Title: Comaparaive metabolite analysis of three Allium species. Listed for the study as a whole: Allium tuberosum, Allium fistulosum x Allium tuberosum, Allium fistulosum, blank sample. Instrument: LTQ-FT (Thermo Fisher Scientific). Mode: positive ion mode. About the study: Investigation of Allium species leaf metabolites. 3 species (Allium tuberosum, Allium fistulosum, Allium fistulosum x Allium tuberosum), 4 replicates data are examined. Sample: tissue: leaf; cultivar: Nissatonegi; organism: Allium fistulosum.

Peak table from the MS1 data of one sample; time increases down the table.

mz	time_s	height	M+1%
1396.934	395	3.5e4	-
711.201	395	2.4e4	-
361.134	395	2.0e4	-
702.236	395	2.0e4	51
1055.290	395	1.9e4	-
783.216	396	8.6e4	-
723.195	396	8.0e4	29
255.097	396	5.6e4	-
266.233	396	4.1e4	-
882.753	396	3.9e4	-
240.052	399	9.5e4	-
576.099	399	4.8e4	-
442.040	399	3.8e4	-
484.075	399	3.7e4	-
981.472	399	3.6e4	-
360.157	399	1.7e4	-
198.185	399	1.3e4	-
249.206	400	6.4e4	-
443.048	400	4.1e4	-
441.101	400	2.9e4	-
603.153	400	1.5e4	-
502.061	402	7.5e4	-
1118.722	402	2.9e4	69
864.316	402	1.9e4	-
522.203	404	9.0e4	-
311.977	404	2.7e4	-
265.972	406	4.7e4	-
611.168	406	2.9e4	-
810.433	406	1.6e4	-
389.112	408	7.4e4	39
242.087	408	6.8e4	-
1101.695	408	6.8e4	65
315.093	408	5.9e4	-
480.157	408	4.9e4	-
308.006	408	4.5e4	-
306.998	408	4.0e4	-
377.041	408	3.6e4	-
263.016	408	3.1e4	-
464.130	408	2.8e4	-
294.264	408	2.5e4	-
391.284	408	2.2e4	-
249.206	409	7.3e4	-
537.149	409	6.3e4	-
382.043	409	4.4e4	-
508.188	409	4.0e4	-
376.028	409	1.6e4	-
426.251	414	1.0e5	-
180.069	422	6.2e4	-
194.048	424	5.6e4	-
275.980	425	5.4e4	-
610.293	425	2.9e4	-
465.126	425	2.7e4	-
389.111	428	6.3e4	-
224.011	428	4.4e4	-
649.217	428	4.4e4	-
315.093	434	3.8e4	-
611.166	434	3.0e4	-
666.243	434	2.1e4	-
294.263	435	3.4e4	-
195.087	440	3.0e4	-
656.225	440	1.4e4	-
537.149	442	5.4e4	34
224.011	442	4.2e4	-
1102.694	442	3.4e4	-
390.111	442	2.0e4	-
250.209	442	1.4e4	-
410.037	444	4.7e4	-
378.025	444	1.4e4	-
649.217	446	2.1e4	-
469.353	447	2.4e4	-
376.029	447	2.1e4	-
582.206	449	2.2e4	-
178.053	451	5.2e4	-
610.210	451	2.8e4	-
410.037	451	2.6e4	-
224.011	454	3.3e4	-
628.193	454	2.7e4	-
612.207	454	2.2e4	60
480.157	456	6.7e4	-
150.058	456	1.9e4	-
332.119	458	2.6e4	-
811.376	458	1.5e4	-
394.371	460	1.3e4	-
1119.723	461	2.7e4	-
739.158	461	2.3e4	-
410.074	461	1.3e4	-
554.175	463	3.3e4	-
224.012	463	2.8e4	-
605.137	463	2.4e4	-
1146.749	463	1.6e4	-
556.172	463	1.3e4	-
397.042	465	4.6e4	-
266.232	466	5.7e4	-
1118.720	466	3.7e4	-
193.554	466	2.1e4	-
381.035	466	1.9e4	-
182.985	466	1.4e4	-
465.127	466	1.3e4	-
271.001	468	4.3e4	-
406.138	468	3.7e4	-
438.069	468	2.9e4	-
322.969	468	1.3e4	-
609.290	470	4.4e4	-
249.207	472	4.4e4	-
443.048	472	1.9e4	-
482.153	473	2.0e4	-
376.042	475	2.0e4	-
379.967	477	3.5e4	-
455.048	477	1.8e4	-
329.007	478	2.3e4	-
1495.684	478	1.7e4	-
609.299	480	1.7e4	-
235.181	483	9.7e4	-
379.038	483	3.8e4	-
324.207	483	1.3e4	-
611.167	485	2.1e4	-
271.001	486	2.9e4	-
274.972	488	1.5e4	-
275.980	490	4.5e4	-
224.186	490	1.5e4	-
178.053	492	3.8e4	-
321.962	492	3.0e4	-
465.127	492	1.7e4	-
195.088	495	2.5e4	-
555.174	495	1.6e4	-
1146.753	497	1.5e4	-
508.188	499	2.4e4	-
229.975	500	1.8e4	-
603.258	500	1.7e4	72
321.961	502	4.6e4	-
811.917	502	3.8e4	-
322.969	502	2.0e4	-
327.951	502	1.2e4	-
178.053	504	4.1e4	-
274.972	504	1.9e4	-
410.038	507	7.0e4	-
294.264	507	3.3e4	-
818.411	507	1.4e4	-
209.102	507	1.3e4	-
275.980	509	5.8e4	-
271.001	509	4.3e4	-
178.054	509	4.1e4	-
322.969	509	3.0e4	-
1120.727	509	1.3e4	-
249.206	511	4.3e4	23
266.233	511	3.2e4	-
810.432	511	2.1e4	-
530.056	511	1.7e4	-
405.022	511	1.5e4	-
321.962	513	6.2e4	-
275.981	513	4.1e4	-
531.064	513	3.9e4	-
178.053	513	3.3e4	-
229.975	513	1.7e4	-
381.035	513	1.6e4	-
274.972	514	2.1e4	-
603.593	514	2.0e4	-
195.088	516	3.3e4	-
322.969	516	2.4e4	-
317.006	516	1.8e4	-
538.148	516	1.7e4	-
1495.681	520	1.4e4	-
376.042	521	1.9e4	-
377.041	523	3.0e4	30
609.290	530	4.4e4	-
224.012	532	3.3e4	-
224.185	532	1.3e4	-
266.232	534	4.5e4	-
182.985	534	1.7e4	-
629.192	534	1.3e4	-
463.130	535	6.0e4	-
235.180	541	1.0e5	20
539.146	541	1.3e4	-
224.012	542	3.3e4	-
315.093	546	2.1e4	-
540.946	548	2.0e4	-
198.185	551	1.7e4	-
538.148	551	1.3e4	-
249.206	553	4.0e4	-
274.006	553	3.4e4	-
810.893	555	1.8e4	-
182.985	559	1.9e4	-
232.980	564	1.4e4	-
266.232	566	3.6e4	-
249.206	567	3.7e4	-
377.041	569	2.4e4	-
315.092	571	1.8e4	-
249.206	574	3.8e4	-
195.088	574	3.1e4	-
810.934	574	2.0e4	-
266.232	576	3.6e4	-
469.353	576	3.0e4	-
315.093	576	1.7e4	-
178.053	576	1.5e4	-
324.207	578	1.3e4	-
274.007	580	2.4e4	-
249.206	583	3.6e4	-
227.983	588	1.2e4	-
235.181	594	9.0e4	-
195.088	596	2.6e4	-
1103.698	597	1.3e4	-
195.088	599	3.0e4	-
235.181	601	8.0e4	-
540.611	603	1.9e4	-
319.004	610	5.5e4	-
786.326	611	8.8e4	-
378.027	611	1.4e4	-
426.252	613	4.3e4	-
1495.687	613	3.1e4	-
317.996	613	1.9e4	-
223.534	615	1.7e4	-
182.081	617	1.8e4	-
195.088	618	2.3e4	-
182.081	622	2.9e4	-
380.033	624	5.0e4	-
198.185	625	1.5e4	-
540.946	625	1.4e4	-
538.148	625	1.2e4	-
223.108	627	2.1e4	-
224.185	627	1.4e4	-
235.180	628	1.0e5	-
249.207	628	2.9e4	-
274.006	632	4.4e4	-
195.088	632	2.6e4	-
182.985	632	1.8e4	-
232.980	632	1.6e4	-
182.081	634	3.5e4	-
378.039	635	1.3e4	-
274.007	637	5.3e4	-
224.012	637	3.4e4	-
508.188	637	1.7e4	-
266.232	639	4.2e4	-
224.186	639	2.1e4	-
628.194	639	2.0e4	-
406.138	640	1.7e4	-
236.184	642	1.8e4	-
274.006	645	5.4e4	-
811.917	645	3.7e4	-
224.012	645	3.3e4	-
810.430	647	2.1e4	-
227.983	647	1.3e4	-
182.081	649	3.1e4	-
540.611	649	1.9e4	-
582.206	649	1.7e4	-
195.088	650	2.4e4	-
266.233	652	3.0e4	-
224.012	652	2.9e4	-
223.108	656	2.3e4	-
274.006	657	5.5e4	-
250.990	659	3.2e4	-
195.088	661	2.4e4	-
182.985	663	1.6e4	-
235.180	666	1.0e5	-
224.012	666	3.0e4	-
332.134	666	1.8e4	-
391.284	668	2.5e4	-
182.082	669	2.2e4	-
235.181	673	9.4e4	-
182.081	673	3.0e4	-
250.990	673	2.9e4	-
380.032	674	5.5e4	-
274.006	676	5.1e4	-
195.088	678	2.9e4	-
193.554	679	2.1e4	-
350.052	681	1.7e4	-
810.432	683	2.4e4	75
223.108	683	2.2e4	-
226.128	685	2.6e4	-
340.109	687	7.7e4	-
308.019	687	3.5e4	-
517.121	687	2.9e4	-
209.102	687	2.5e4	-
516.113	687	2.1e4	-
309.026	687	1.9e4	-
610.294	687	1.2e4	-
470.108	689	1.0e5	-
349.045	689	8.8e4	-
444.156	689	5.4e4	-
193.554	689	5.2e4	-
548.203	689	4.8e4	-
350.053	689	3.9e4	-
678.202	689	3.6e4	-
182.081	689	3.4e4	-
390.175	689	2.3e4	-
400.048	689	1.6e4	-
277.088	691	5.3e4	-
540.946	691	1.7e4	-
1146.753	691	1.3e4	89
224.011	693	2.3e4	-
324.207	693	1.3e4	-
223.108	696	1.9e4	-
182.081	698	2.9e4	-
182.985	698	1.5e4	-
278.985	698	1.5e4	-
173.128	700	3.8e4	-
224.012	702	3.1e4	-
538.148	703	1.4e4	-
173.128	705	6.6e4	-
132.102	707	1.4e4	-
274.006	709	6.3e4	-
227.983	709	2.0e4	-
377.041	709	1.9e4	-
173.128	711	6.9e4	-
810.430	711	1.8e4	-
376.042	711	1.5e4	-
380.300	711	1.4e4	-
268.061	711	1.3e4	-
224.012	718	4.0e4	-
232.980	724	1.7e4	-
224.012	727	5.2e4	-
227.983	727	2.0e4	-
228.990	727	2.0e4	-
224.186	727	1.4e4	-
250.991	729	2.4e4	-
796.270	729	1.4e4	-
274.007	731	6.0e4	-
266.232	733	3.6e4	-
235.180	735	1.0e5	-
274.006	735	7.1e4	-
195.088	735	2.7e4	-
294.264	735	1.6e4	-
668.242	741	1.8e4	-
378.039	741	1.6e4	-
173.127	742	4.8e4	-
173.129	742	4.6e4	-
268.102	742	2.6e4	-
236.184	742	1.5e4	-
132.102	744	4.9e4	-
380.300	744	4.4e4	-
173.126	744	3.6e4	-
812.417	744	1.9e4	-
235.181	747	9.2e4	-
811.377	750	1.7e4	-
612.207	750	1.6e4	-
781.259	752	2.0e4	-
628.193	752	1.9e4	-
274.006	758	7.3e4	-
249.206	758	3.5e4	-
1118.718	760	2.9e4	56
284.099	762	8.4e4	-
250.990	764	2.1e4	-
310.131	767	7.0e4	-
380.300	767	4.8e4	-
610.293	767	1.8e4	-
132.102	769	8.5e4	-
173.127	769	7.9e4	-
142.097	769	2.9e4	-
132.101	769	2.2e4	-
179.037	770	6.8e4	-
610.209	770	2.1e4	-
910.337	772	3.3e4	-
788.312	774	2.7e4	-
377.041	774	2.5e4	-
588.008	775	6.9e4	-
179.038	775	3.0e4	-
196.064	775	2.6e4	-
591.011	775	2.5e4	-
381.025	775	1.7e4	-
142.098	777	1.6e4	-
381.035	777	1.3e4	-
337.088	781	4.8e4	-
796.270	784	6.8e4	34
779.243	784	3.3e4	-
195.088	784	2.6e4	-
798.286	786	5.0e4	-
227.983	786	1.9e4	-
224.185	786	1.4e4	-
250.991	786	1.3e4	-
810.898	790	2.0e4	-
173.128	790	1.2e4	-
249.206	792	2.9e4	-
273.983	792	1.3e4	-
588.008	793	6.3e4	-
179.038	793	3.1e4	-
319.988	795	1.0e5	15
315.009	795	7.1e4	-
318.980	795	6.3e4	-
787.309	795	5.7e4	-
196.064	795	2.3e4	-
812.416	800	1.2e4	-
274.006	802	7.0e4	-
249.206	802	3.1e4	-
380.033	805	4.9e4	-
294.264	805	1.8e4	-
250.991	805	1.8e4	-
224.012	807	5.0e4	-
810.894	809	2.2e4	-
582.206	811	1.7e4	-
470.356	815	1.7e4	-
818.912	821	1.3e4	-
282.154	822	4.4e4	-
438.051	822	2.5e4	-
360.132	822	2.2e4	-
268.061	822	1.4e4	-
232.980	822	1.3e4	-
224.011	824	5.2e4	-
278.985	824	1.5e4	-
274.006	826	8.2e4	-
142.097	826	2.0e4	-
195.087	832	2.5e4	-
